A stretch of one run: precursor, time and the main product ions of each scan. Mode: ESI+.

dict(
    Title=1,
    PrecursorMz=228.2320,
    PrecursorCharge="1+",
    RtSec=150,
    mz_values=[84.961,95.087,160.001,163.943,173.119,181.953,218.915,225.928,228.232],
    intensity_values=[27,21,22,39,26,37,26,28,999]
)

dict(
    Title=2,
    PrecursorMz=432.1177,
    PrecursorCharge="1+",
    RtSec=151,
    mz_values=[83.985,106.054,152.109,253.136,254.141,286.130,287.137,344.108,404.090,408.971,432.116],
    intensity_values=[29,41,29,45,235,200,41,30,46,48,999]
)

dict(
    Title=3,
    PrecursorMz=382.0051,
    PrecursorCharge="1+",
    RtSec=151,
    mz_values=[106.053,108.046,130.066,159.065,322.972,340.978,342.982,350.166,358.989,359.991,360.986,376.961,377.000,378.009,378.996],
    intensity_values=[189,60,21,118,21,90,46,65,999,189,371,49,264,49,97]
)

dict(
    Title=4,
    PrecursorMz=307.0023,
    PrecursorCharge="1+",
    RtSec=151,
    mz_values=[307.003],
    intensity_values=[999]
)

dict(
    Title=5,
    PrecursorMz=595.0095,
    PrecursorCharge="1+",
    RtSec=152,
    mz_values=[307.002,308.006,308.950,308.999,310.002,311.002],
    intensity_values=[235,172,32,999,287,140]
)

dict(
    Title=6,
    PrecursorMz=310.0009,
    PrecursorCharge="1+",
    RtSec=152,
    mz_values=[108.046,156.013,210.056,238.086,239.093,282.076,283.083,310.002],
    intensity_values=[57,46,34,426,51,488,122,999]
)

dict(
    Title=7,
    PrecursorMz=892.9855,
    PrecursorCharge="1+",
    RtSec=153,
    mz_values=[108.046,156.012,284.996,285.026,287.020,340.978,342.981,358.989,359.993,360.986,361.996,362.987,377.000,378.006,378.996,551.742,606.982,607.993,608.976,609.991,624.992,626.004,626.990,628.000],
    intensity_values=[33,131,24,92,29,124,78,999,206,557,28,31,244,24,153,20,120,37,237,36,114,62,249,56]
)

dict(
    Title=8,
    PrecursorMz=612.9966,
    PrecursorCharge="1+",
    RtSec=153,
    mz_values=[328.929,328.984,329.988,330.981],
    intensity_values=[35,999,114,228]
)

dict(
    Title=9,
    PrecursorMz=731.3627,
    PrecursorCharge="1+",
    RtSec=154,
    mz_values=[92.051,108.046,156.011,285.021,286.027,287.021,349.409,358.996,360.990,377.003,608.997,626.992],
    intensity_values=[71,117,999,488,84,128,57,561,194,66,108,119]
)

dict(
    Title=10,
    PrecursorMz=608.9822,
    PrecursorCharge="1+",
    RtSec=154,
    mz_values=[89.061,156.013,268.308,302.881,340.981,342.981,358.989,359.992,360.985,361.992,362.985,377.006,378.996,608.991],
    intensity_values=[47,76,41,35,86,133,999,300,956,65,103,243,252,224]
)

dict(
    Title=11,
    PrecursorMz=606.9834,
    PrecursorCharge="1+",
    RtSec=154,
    mz_values=[89.061,156.014,204.104,323.059,340.985,358.988,359.998,360.993,376.999,379.004,606.991],
    intensity_values=[32,33,29,69,81,999,95,257,272,77,98]
)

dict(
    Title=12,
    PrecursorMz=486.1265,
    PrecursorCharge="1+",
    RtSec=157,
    mz_values=[160.114,188.107,190.089,206.120,263.156,279.113,280.118,290.144,295.147,307.144,308.151,309.160,311.102,312.109,322.136,323.139,324.147,339.134,340.141,341.148,458.094,459.096,486.126],
    intensity_values=[16,29,17,16,6,121,40,9,5,68,102,26,77,32,8,44,7,61,87,9,117,43,999]
)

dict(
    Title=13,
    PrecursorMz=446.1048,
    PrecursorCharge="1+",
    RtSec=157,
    mz_values=[91.059,110.951,124.137,135.105,152.108,162.093,167.057,225.044,225.104,225.140,253.134,254.140,255.146,269.130,286.130,359.033,360.032,418.079,446.105],
    intensity_values=[33,17,16,24,27,36,19,22,25,37,127,175,27,23,152,28,19,22,999]
)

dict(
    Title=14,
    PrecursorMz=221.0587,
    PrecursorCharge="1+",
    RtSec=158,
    mz_values=[81.071,89.061,90.977,91.050,91.056,93.011,95.051,105.035,109.102,119.049,135.046,149.025,151.865,161.098,163.039,163.077,174.987,176.983,177.057,178.123,185.084,186.090,187.095,200.000,221.062],
    intensity_values=[38,56,829,42,169,35,38,40,54,598,215,85,36,48,404,202,42,58,45,712,128,566,61,50,999]
)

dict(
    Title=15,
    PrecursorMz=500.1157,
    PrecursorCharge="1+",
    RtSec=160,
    mz_values=[120.082,160.115,188.107,190.089,206.121,235.125,251.156,263.157,279.113,279.149,280.124,290.143,295.146,307.144,308.151,309.160,311.103,312.110,322.134,323.139,324.149,339.134,340.140,341.149,472.083,473.091,474.090,500.115],
    intensity_values=[10,38,58,22,13,13,12,8,137,17,50,19,7,78,105,11,77,22,11,75,22,90,89,11,111,40,35,999]
)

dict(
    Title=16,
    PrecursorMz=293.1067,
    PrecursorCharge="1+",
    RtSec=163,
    mz_values=[87.045,90.978,105.056,108.045,113.991,138.103,156.013,210.151,218.060,285.020,293.107],
    intensity_values=[129,106,71,185,53,463,269,54,878,75,999]
)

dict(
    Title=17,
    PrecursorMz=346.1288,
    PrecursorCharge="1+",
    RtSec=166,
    mz_values=[184.114,188.110,214.086,228.102,229.109,230.085,238.088,256.097,300.054,300.086,301.090,302.102,318.097,319.107],
    intensity_values=[22,44,268,179,41,43,21,114,53,999,260,122,327,41]
)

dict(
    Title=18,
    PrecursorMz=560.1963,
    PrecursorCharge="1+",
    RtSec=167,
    mz_values=[121.158,129.018,284.135,316.125,327.113,328.122,358.101,470.164,471.175,514.153,515.164,560.197],
    intensity_values=[43,39,68,63,304,63,55,807,247,345,87,999]
)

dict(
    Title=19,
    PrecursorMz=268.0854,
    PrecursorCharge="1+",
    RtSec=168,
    mz_values=[89.061,105.034,171.035,189.046,209.052,227.059,228.064,245.046,245.069,246.077,263.080,264.088],
    intensity_values=[22,91,54,28,64,497,28,57,999,135,588,69]
)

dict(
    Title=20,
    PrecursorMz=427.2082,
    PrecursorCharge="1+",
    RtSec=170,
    mz_values=[109.959,114.056,123.045,126.093,138.092,154.088,163.041,181.015,182.083,191.036,201.806,203.232,206.120,209.046,223.063,237.080,239.182,304.084,332.117,336.108,350.130,351.131,382.150,383.159],
    intensity_values=[60,99,56,452,581,999,78,104,92,123,74,69,63,114,547,613,54,101,135,507,706,129,497,100]
)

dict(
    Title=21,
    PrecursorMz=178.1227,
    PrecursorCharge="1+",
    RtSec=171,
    mz_values=[88.023,91.056,92.059,119.051,120.054,147.046,149.025,155.977,161.062,172.955,175.030,178.125],
    intensity_values=[18,132,10,463,51,26,10,20,20,23,91,999]
)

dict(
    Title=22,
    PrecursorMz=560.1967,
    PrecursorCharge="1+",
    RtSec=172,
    mz_values=[82.002,85.009,112.110,162.839,327.116,514.162,515.159,560.196],
    intensity_values=[55,52,58,64,111,278,92,999]
)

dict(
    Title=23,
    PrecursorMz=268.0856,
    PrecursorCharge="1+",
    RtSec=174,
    mz_values=[81.071,89.061,98.986,105.034,129.055,202.767,227.060,244.889,245.048,245.069,246.077,263.080],
    intensity_values=[64,73,61,84,55,68,580,67,125,999,71,657]
)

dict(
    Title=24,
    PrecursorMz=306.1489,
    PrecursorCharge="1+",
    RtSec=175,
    mz_values=[215.088,217.103,306.148],
    intensity_values=[60,70,999]
)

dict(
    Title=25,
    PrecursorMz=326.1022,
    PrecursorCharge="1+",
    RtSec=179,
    mz_values=[89.061,98.986,101.972,102.093,133.087,235.115,254.086,264.285,280.064,298.071,299.079,326.102],
    intensity_values=[122,49,25,31,37,30,256,28,46,841,129,999]
)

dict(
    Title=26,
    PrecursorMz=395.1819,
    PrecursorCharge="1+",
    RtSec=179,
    mz_values=[78.001,80.994,126.092,154.089,155.091,191.037,209.047,237.076,238.079,332.117,350.130,351.131],
    intensity_values=[54,60,92,279,59,72,85,999,61,79,343,100]
)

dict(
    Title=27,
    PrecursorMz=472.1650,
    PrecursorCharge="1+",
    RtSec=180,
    mz_values=[225.142,226.148,241.135,253.137,254.145,258.135,269.131,286.135,444.176,445.027,445.175,468.656,472.164],
    intensity_values=[135,58,43,110,132,29,46,57,109,34,57,31,999]
)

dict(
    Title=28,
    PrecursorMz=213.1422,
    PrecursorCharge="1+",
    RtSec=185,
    mz_values=[83.023,83.087,84.960,85.066,88.023,88.077,91.056,95.087,102.972,107.087,109.103,111.081,112.078,120.982,129.049,133.102,145.045,151.113,158.928,176.938,194.952,195.105,195.135,197.113,204.902,204.934,213.145],
    intensity_values=[64,60,575,39,35,149,44,37,56,38,38,37,34,30,122,69,252,43,255,512,135,37,152,58,34,373,999]
)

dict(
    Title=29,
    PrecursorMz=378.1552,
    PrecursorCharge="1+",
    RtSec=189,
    mz_values=[134.898,169.967,178.089,204.104,205.109,216.105,217.110,228.101,232.931,244.100,254.085,256.099,260.131,272.096,274.146,300.089,300.127,304.119,318.139,332.108,332.152,346.134,350.160,351.162],
    intensity_values=[28,32,129,75,48,219,45,234,41,49,72,38,53,149,36,73,42,228,170,34,56,71,999,290]
)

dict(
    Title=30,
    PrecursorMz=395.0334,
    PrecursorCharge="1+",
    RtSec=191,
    mz_values=[306.068,349.034,352.021,355.051,366.994,367.038,368.041,369.038,370.025,384.981,385.049,386.051,387.046,395.039],
    intensity_values=[24,62,34,36,30,587,118,47,111,28,999,161,69,30]
)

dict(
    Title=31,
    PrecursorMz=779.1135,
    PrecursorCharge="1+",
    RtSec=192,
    mz_values=[333.063,334.065,355.044,356.047,357.050],
    intensity_values=[534,95,999,173,39]
)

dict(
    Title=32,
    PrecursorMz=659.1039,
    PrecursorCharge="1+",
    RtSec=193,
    mz_values=[196.094,228.906,288.061,311.085,349.032,352.020,367.038,368.047,370.031,371.033,385.049,386.051,659.100],
    intensity_values=[21,21,22,127,144,38,687,93,121,22,999,173,606]
)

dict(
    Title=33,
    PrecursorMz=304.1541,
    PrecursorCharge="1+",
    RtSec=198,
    mz_values=[90.978,111.118,163.101,213.118,230.081,231.088,258.112,276.125,304.154],
    intensity_values=[105,95,86,327,999,227,512,64,772]
)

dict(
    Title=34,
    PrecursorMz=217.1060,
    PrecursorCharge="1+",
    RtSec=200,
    mz_values=[83.050,84.961,89.061,95.100,97.943,101.061,111.046,129.056,130.033,141.041,154.943,155.072,157.028,172.955,173.083,188.109,189.112,190.965,194.944,217.109],
    intensity_values=[52,48,63,37,33,49,240,62,32,31,70,383,55,225,378,41,63,59,254,999]
)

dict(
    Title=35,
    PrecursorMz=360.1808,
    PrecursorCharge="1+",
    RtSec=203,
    mz_values=[153.817,163.077,183.159,214.132,241.114,244.100,257.109,284.094,285.103,286.147,313.135,314.104,316.118],
    intensity_values=[59,73,50,55,399,121,255,89,58,53,229,157,999]
)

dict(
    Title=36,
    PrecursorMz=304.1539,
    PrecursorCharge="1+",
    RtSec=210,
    mz_values=[90.978,111.118,230.081,231.086,236.809,258.117,276.124,277.130,304.154],
    intensity_values=[59,88,679,121,57,376,656,85,999]
)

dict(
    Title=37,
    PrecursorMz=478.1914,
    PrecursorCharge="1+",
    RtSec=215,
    mz_values=[86.005,153.166,200.109,268.109,277.137,291.149,292.156,293.161,307.150,323.144,324.150,478.191],
    intensity_values=[31,42,56,37,151,417,999,290,51,158,41,948]
)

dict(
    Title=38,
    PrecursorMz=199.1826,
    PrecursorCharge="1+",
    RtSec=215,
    mz_values=[79.056,81.071,83.087,88.970,93.071,95.050,95.087,97.066,100.076,107.087,109.066,109.103,111.118,114.973,125.004,125.962,128.952,135.118,135.945,140.048,146.961,153.958,158.156,158.963,176.974,177.958,181.088,199.181],
    intensity_values=[61,127,180,157,142,81,71,129,426,84,65,67,178,55,66,80,999,129,404,185,739,197,141,340,156,92,59,644]
)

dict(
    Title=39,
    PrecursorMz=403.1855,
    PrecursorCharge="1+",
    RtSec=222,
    mz_values=[266.081,267.089,284.091,285.100,312.052,312.091,312.127,313.095,313.130,330.042,330.097,331.101,358.128,359.139],
    intensity_values=[176,43,139,40,37,691,202,193,47,31,999,216,133,29]
)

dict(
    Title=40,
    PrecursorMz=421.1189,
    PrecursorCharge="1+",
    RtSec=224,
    mz_values=[104.863,123.080,124.087,125.092,144.044,146.060,160.028,160.041,190.052,204.047,208.009,218.083,231.950,232.063,265.111,267.129,272.907,331.086,332.088,333.091,375.080,403.107,404.110,405.116],
    intensity_values=[21,39,274,37,266,422,25,151,47,285,186,40,27,45,42,94,25,999,185,25,23,750,231,30]
)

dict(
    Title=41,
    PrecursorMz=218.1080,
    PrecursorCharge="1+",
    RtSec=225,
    mz_values=[83.097,84.961,87.045,111.045,135.118,154.943,155.072,159.083,172.955,177.095,194.946,202.080,203.085,203.146,204.089,218.109],
    intensity_values=[6,9,9,8,6,7,7,8,30,6,9,13,223,8,41,999]
)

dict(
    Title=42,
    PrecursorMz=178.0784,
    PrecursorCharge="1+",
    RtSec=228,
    mz_values=[88.023,91.056,119.049,120.054,121.066,147.046,172.955,178.078],
    intensity_values=[32,178,660,60,17,25,25,999]
)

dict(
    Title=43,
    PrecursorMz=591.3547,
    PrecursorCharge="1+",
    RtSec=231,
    mz_values=[91.055,105.071,117.071,233.133,234.138,278.190,279.194],
    intensity_values=[32,34,34,131,26,999,206]
)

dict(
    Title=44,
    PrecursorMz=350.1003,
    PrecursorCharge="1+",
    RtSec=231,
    mz_values=[90.978,123.082,213.769,282.909,334.109,350.100],
    intensity_values=[63,10,11,18,18,999]
)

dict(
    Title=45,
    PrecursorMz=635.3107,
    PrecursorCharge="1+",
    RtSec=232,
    mz_values=[105.072,194.103,233.136,240.910,251.099,278.190,279.197,312.094,312.126,341.827,411.344,628.789],
    intensity_values=[74,44,111,49,52,999,113,61,190,57,47,65]
)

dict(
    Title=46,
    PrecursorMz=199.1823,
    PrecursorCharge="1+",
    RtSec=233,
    mz_values=[81.071,83.086,88.969,93.071,95.051,95.087,100.076,107.087,107.952,109.102,111.082,111.119,114.056,114.972,125.003,128.951,135.945,140.048,146.961,153.958,155.977,158.156,158.964,163.150,176.974,177.958,181.088,199.181],
    intensity_values=[51,67,122,49,140,78,348,48,113,43,62,184,53,51,41,999,344,150,629,211,40,185,320,40,129,54,66,453]
)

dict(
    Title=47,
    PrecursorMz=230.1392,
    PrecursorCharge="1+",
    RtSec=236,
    mz_values=[84.961,100.102,107.061,124.089,129.056,148.088,149.072,160.841,174.027,189.100,189.115,190.099,192.913,195.103,230.140],
    intensity_values=[120,26,28,46,30,118,48,26,29,31,106,32,106,31,999]
)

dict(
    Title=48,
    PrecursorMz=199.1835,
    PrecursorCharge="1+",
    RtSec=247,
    mz_values=[75.101,81.071,83.087,88.970,93.071,95.050,95.087,97.102,100.076,102.093,107.087,111.118,114.973,121.103,125.962,128.951,135.082,135.945,140.048,146.963,153.958,155.976,158.156,158.962,163.077,176.973,177.958,199.181],
    intensity_values=[66,167,225,166,95,99,73,87,474,70,130,85,61,76,163,999,76,354,255,774,202,91,310,419,67,105,72,636]
)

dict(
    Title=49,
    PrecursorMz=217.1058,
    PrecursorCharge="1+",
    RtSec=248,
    mz_values=[83.087,84.960,87.046,89.061,111.046,129.056,138.855,152.815,154.943,155.070,172.954,173.081,217.109],
    intensity_values=[37,47,47,49,244,86,49,47,42,402,191,366,999]
)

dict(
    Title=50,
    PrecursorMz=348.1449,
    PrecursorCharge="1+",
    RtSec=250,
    mz_values=[190.123,218.118,219.121,320.152],
    intensity_values=[103,999,192,22]
)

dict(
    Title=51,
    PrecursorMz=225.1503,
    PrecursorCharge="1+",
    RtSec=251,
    mz_values=[81.071,83.087,84.961,90.977,93.071,95.087,97.103,100.113,105.035,105.071,107.050,107.087,109.102,119.087,121.103,124.089,125.064,125.071,147.046,158.966,161.971,163.005,163.150,165.056,180.177,207.140,220.910,225.149],
    intensity_values=[118,55,54,469,95,100,41,47,32,29,27,100,40,29,50,129,35,200,60,31,34,106,45,26,48,41,25,999]
)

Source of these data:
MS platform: Q Exactive
Preparation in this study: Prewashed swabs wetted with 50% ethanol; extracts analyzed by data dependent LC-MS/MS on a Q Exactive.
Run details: run type: pooled QC
Project: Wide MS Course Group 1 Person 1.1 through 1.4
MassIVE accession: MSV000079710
